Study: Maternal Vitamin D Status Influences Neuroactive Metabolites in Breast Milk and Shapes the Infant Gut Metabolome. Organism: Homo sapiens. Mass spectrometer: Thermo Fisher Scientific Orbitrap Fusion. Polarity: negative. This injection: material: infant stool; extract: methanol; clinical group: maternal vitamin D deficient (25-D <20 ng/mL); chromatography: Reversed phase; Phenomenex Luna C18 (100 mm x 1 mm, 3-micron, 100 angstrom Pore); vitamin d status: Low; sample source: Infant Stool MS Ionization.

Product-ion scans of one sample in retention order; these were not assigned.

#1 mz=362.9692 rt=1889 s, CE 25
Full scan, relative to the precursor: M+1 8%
118.9923 <15>
168.9893 <59>
202.0788 <63>
202.1010 <7>
318.9798 <100>
319.9832 <6>

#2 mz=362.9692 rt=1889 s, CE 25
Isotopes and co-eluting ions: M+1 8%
118.9923 <21>
168.9893 <62>
169.9927 <4>
202.0788 <100>
202.1012 <12>
202.1073 <5>
202.1138 <3>
202.8874 <4>
318.9797 <72>
319.9831 <7>

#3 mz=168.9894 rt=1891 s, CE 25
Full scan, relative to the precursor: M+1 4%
59.9060 <7>
81.9051 <6>
152.1455 <8>
168.9893 <100>

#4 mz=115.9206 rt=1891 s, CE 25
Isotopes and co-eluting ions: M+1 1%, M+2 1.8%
53.0777 <3>
78.2485 <3>
83.4924 <3>
84.6015 <3>
91.3747 <3>
99.1825 <3>
99.9254 <45>
106.5937 <3>
115.9204 <100>

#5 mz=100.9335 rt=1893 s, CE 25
83.9305 <7>
85.0842 <4>
87.8648 <5>
100.9333 <100>

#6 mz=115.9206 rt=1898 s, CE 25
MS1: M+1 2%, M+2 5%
73.0291 <21>
74.9536 <4>
83.0663 <4>
99.9255 <100>
100.9256 <8>
115.9204 <75>

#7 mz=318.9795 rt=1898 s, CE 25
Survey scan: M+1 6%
118.9923 <37>
168.9893 <100>
202.0788 <18>
202.1011 <2>
318.9797 <88>

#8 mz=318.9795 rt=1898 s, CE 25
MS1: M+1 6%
118.9923 <41>
168.9893 <100>
169.9927 <5>
202.0497 <3>
202.0788 <34>
202.1011 <4>
318.9797 <56>

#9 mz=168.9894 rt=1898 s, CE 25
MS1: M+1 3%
87.1078 <11>
100.8536 <10>
102.0094 <10>
145.1776 <9>
150.9208 <10>
150.9364 <11>
150.9457 <11>
156.1036 <12>
168.9894 <100>

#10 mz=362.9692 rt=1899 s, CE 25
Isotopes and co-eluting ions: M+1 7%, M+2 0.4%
118.9923 <28>
168.9893 <88>
169.9926 <3>
202.0445 <5>
202.0497 <5>
202.0788 <100>
202.1010 <11>
202.1074 <5>
202.1146 <2>
318.9798 <68>
319.9830 <3>

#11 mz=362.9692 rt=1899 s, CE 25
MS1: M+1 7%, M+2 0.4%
118.9923 <22>
168.9893 <55>
169.9926 <2>
202.0444 <4>
202.0788 <100>
202.1009 <12>
202.1074 <4>
202.1145 <3>
318.9797 <38>
319.9829 <3>

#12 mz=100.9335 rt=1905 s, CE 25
63.0633 <3>
83.9305 <8>
100.9333 <100>

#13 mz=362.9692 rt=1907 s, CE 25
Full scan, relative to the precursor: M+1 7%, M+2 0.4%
118.9923 <20>
168.9893 <74>
169.9927 <2>
202.0788 <43>
202.1010 <5>
318.9797 <100>
319.9830 <6>

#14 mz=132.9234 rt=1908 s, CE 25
77.9902 <5>
90.9998 <5>
100.9333 <31>
115.9204 <100>
132.9233 <6>

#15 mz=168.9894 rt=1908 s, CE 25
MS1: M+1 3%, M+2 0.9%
51.5169 <12>
57.8185 <11>
58.1402 <11>
64.4756 <10>
78.0016 <10>
86.8031 <11>
94.2847 <10>
95.8042 <11>
112.5002 <10>
126.6899 <11>
168.9893 <100>

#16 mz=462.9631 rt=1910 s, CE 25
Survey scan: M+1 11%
168.9896 <2>
202.0388 <3>
202.0427 <2>
202.0501 <8>
202.0788 <100>
202.1011 <10>
202.1075 <4>
202.1136 <4>
202.8879 <2>

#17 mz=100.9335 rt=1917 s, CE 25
62.5152 <4>
73.6382 <4>
83.9305 <20>
100.9333 <100>

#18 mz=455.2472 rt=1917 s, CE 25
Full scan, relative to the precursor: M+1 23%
202.0435 <7>
202.0788 <100>
202.1012 <9>
202.1075 <4>
202.8879 <3>

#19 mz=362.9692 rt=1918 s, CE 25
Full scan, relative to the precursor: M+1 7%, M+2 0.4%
118.9923 <31>
168.9893 <100>
169.9928 <3>
202.0788 <95>
202.1012 <11>
202.1075 <5>
202.8869 <2>
318.9798 <81>
319.9831 <4>

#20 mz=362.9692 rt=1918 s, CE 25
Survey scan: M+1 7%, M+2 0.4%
118.9924 <25>
168.9893 <73>
169.9928 <3>
202.0788 <100>
202.1012 <11>
202.1077 <7>
202.1198 <3>
318.9797 <41>
319.9829 <4>

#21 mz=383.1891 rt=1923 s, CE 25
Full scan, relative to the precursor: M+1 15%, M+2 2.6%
100.9335 <2>
116.9282 <11>
202.0443 <5>
202.0788 <100>
202.1010 <9>
202.1075 <4>
202.8877 <3>
339.1997 <3>
383.1899 <28>

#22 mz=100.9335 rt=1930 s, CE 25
56.0455 <5>
78.9726 <4>
83.9305 <5>
100.9333 <100>

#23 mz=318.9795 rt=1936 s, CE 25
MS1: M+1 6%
118.9923 <39>
168.9893 <100>
169.9927 <6>
202.0788 <82>
202.1010 <8>
202.1077 <6>
318.9797 <72>

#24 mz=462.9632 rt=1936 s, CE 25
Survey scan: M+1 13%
168.9892 <3>
202.0386 <2>
202.0432 <3>
202.0788 <100>
202.1011 <10>
202.1074 <5>

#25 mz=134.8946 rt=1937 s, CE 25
59.9797 <9>
62.9596 <8>
99.9256 <10>
116.9207 <19>
117.9186 <13>
134.8944 <100>

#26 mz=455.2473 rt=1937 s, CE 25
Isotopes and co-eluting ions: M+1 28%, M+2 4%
202.0505 <6>
202.0788 <100>
202.1011 <10>
202.1074 <4>
202.1139 <2>

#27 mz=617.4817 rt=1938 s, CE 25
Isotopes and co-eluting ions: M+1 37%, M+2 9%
202.0320 <3>
202.0444 <4>
202.0499 <7>
202.0788 <100>
202.1012 <10>
202.1074 <4>
363.1854 <5>
531.3738 <5>
601.4519 <6>

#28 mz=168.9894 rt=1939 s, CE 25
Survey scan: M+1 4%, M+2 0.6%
51.5294 <11>
56.2560 <12>
57.4223 <12>
60.0616 <13>
74.8619 <13>
82.2350 <12>
82.8099 <13>
136.2193 <15>
168.9893 <100>

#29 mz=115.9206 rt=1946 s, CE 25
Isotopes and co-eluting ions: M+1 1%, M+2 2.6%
67.0427 <2>
99.9255 <40>
115.9204 <100>

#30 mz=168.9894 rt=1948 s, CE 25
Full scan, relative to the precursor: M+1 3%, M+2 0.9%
56.9937 <28>
77.8886 <30>
86.9983 <28>
168.9894 <100>

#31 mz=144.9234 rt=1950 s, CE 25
51.7729 <4>
60.7833 <4>
68.4482 <4>
71.5519 <3>
79.4962 <4>
85.1591 <5>
86.1107 <4>
99.1507 <4>
100.9333 <100>
102.3825 <4>
110.4355 <4>
115.9203 <7>
118.6851 <4>

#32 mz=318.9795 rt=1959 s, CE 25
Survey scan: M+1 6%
118.9923 <25>
168.9893 <88>
202.0788 <26>
202.1009 <3>
318.9798 <100>

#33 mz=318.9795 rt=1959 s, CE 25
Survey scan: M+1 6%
118.9923 <43>
168.9893 <100>
169.9927 <4>
202.0436 <3>
202.0788 <47>
202.1010 <5>
202.1076 <2>
318.9797 <65>

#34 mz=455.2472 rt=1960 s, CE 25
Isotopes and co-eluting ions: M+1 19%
202.0383 <3>
202.0501 <10>
202.0788 <100>
202.1011 <11>
202.1076 <3>
202.1136 <3>
202.8869 <3>
455.2485 <3>

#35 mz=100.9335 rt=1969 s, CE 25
83.9305 <11>
89.9824 <4>
96.9079 <4>
100.9333 <100>

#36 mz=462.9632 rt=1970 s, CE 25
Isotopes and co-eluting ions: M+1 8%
202.0437 <6>
202.0788 <100>
202.1012 <11>
202.1077 <6>

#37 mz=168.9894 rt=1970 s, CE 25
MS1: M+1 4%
52.0920 <10>
52.9711 <11>
53.4563 <11>
53.8153 <12>
56.0140 <10>
62.6157 <10>
69.2051 <10>
73.2122 <11>
101.6955 <10>
113.3859 <10>
168.9893 <100>

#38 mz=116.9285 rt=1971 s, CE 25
57.0652 <2>
67.8873 <2>
73.0290 <16>
96.0609 <2>
99.9255 <92>
100.9256 <9>
116.9282 <100>

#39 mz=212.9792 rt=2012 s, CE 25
201.0713 <2>
202.0382 <4>
202.0788 <100>
202.1011 <8>
202.1074 <4>
202.1136 <4>
202.8883 <2>

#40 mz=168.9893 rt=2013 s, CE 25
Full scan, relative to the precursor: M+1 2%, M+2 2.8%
54.4265 <31>
64.3568 <32>
66.8249 <33>
86.4797 <37>
109.3535 <30>
119.6008 <29>
168.9893 <100>

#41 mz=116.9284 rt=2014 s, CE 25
73.0293 <15>
99.9255 <100>
116.9282 <93>

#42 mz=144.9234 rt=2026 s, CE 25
58.9732 <17>
66.8593 <15>
67.9206 <15>
90.6218 <16>
100.9333 <100>
141.4722 <15>

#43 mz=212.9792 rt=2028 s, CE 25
202.0788 <100>
202.1011 <10>
202.1139 <4>

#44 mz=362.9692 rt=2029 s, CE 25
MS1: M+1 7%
118.9923 <16>
168.9893 <31>
201.0713 <2>
202.0443 <5>
202.0500 <6>
202.0788 <100>
202.1011 <10>
202.1074 <5>
202.8871 <3>
318.9799 <19>
319.9824 <2>

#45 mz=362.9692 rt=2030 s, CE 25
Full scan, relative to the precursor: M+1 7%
118.9922 <6>
168.9893 <11>
202.0443 <4>
202.0502 <8>
202.0788 <100>
202.1011 <11>
202.1074 <4>
202.8878 <4>
318.9793 <3>

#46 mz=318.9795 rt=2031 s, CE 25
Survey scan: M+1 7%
118.9923 <14>
168.9893 <33>
202.0499 <8>
202.0788 <100>
202.1012 <9>
202.1074 <4>
202.8871 <4>
318.9800 <20>

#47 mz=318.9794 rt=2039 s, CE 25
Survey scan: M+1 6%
118.9923 <32>
168.9893 <49>
201.0716 <2>
202.0444 <5>
202.0788 <100>
202.1010 <11>
202.1074 <6>
202.8875 <2>
318.9796 <10>

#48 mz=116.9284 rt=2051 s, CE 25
73.0291 <56>
76.9851 <8>
91.8609 <6>
99.9255 <59>
103.9828 <6>
116.9282 <100>

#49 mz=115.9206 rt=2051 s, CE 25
59.9992 <13>
66.0648 <11>
99.9254 <53>
115.9204 <100>

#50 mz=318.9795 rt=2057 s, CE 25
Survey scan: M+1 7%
118.9923 <40>
168.9893 <100>
169.9928 <2>
202.0788 <72>
202.1011 <8>
202.1074 <4>
202.8871 <2>
318.9798 <61>

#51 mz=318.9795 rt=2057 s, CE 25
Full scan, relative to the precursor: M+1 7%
118.9924 <19>
168.9893 <57>
169.9929 <2>
202.0441 <5>
202.0503 <5>
202.0788 <100>
202.1011 <11>
202.1074 <5>
202.8889 <4>
318.9796 <30>

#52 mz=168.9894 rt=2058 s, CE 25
60.0576 <24>
143.8685 <26>
147.8133 <27>
155.1243 <27>
163.0702 <33>
168.9892 <100>

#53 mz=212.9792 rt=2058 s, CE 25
202.0788 <100>
202.1011 <10>
202.1075 <4>

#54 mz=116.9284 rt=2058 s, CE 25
73.0290 <41>
73.9561 <6>
99.9255 <79>
116.9282 <100>

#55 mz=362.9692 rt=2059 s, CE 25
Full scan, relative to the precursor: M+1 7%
118.9922 <6>
168.9893 <13>
202.0500 <8>
202.0788 <100>
202.1010 <10>
202.1139 <2>
318.9799 <5>

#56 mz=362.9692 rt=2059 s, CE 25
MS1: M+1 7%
118.9923 <5>
168.9893 <13>
202.0501 <8>
202.0788 <100>
202.1012 <11>
202.1138 <3>
202.8884 <3>
318.9801 <16>

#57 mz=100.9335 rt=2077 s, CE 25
58.9137 <15>
83.9306 <30>
100.9333 <100>

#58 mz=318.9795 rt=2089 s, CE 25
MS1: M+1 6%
118.9923 <34>
168.9893 <100>
202.0788 <46>
202.1012 <6>
202.1074 <3>
318.9798 <59>

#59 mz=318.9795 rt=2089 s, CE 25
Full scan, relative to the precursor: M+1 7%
118.9924 <33>
168.9893 <100>
169.9926 <5>
202.0788 <83>
202.1010 <9>
202.1073 <4>
202.1145 <3>
318.9798 <73>

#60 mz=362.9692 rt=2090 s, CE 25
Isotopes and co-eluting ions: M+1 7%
118.9922 <4>
168.9893 <15>
202.0788 <100>
202.1013 <10>
202.1074 <6>
202.8884 <3>
318.9800 <20>

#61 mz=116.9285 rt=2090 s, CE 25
63.9413 <5>
66.0928 <5>
73.0291 <15>
80.9432 <5>
91.0754 <4>
99.9255 <85>
116.9282 <100>

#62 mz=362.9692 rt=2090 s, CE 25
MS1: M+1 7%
118.9923 <3>
168.9892 <6>
202.0441 <5>
202.0788 <100>
202.1012 <9>
202.1075 <5>
202.8878 <2>
318.9800 <6>

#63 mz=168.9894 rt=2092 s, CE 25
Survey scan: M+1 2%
61.0808 <23>
68.7226 <19>
69.1233 <25>
85.3554 <21>
85.4097 <31>
87.5536 <24>
90.6926 <23>
94.6573 <23>
107.9344 <22>
110.7908 <22>
120.3174 <26>
147.7769 <21>
168.9892 <100>
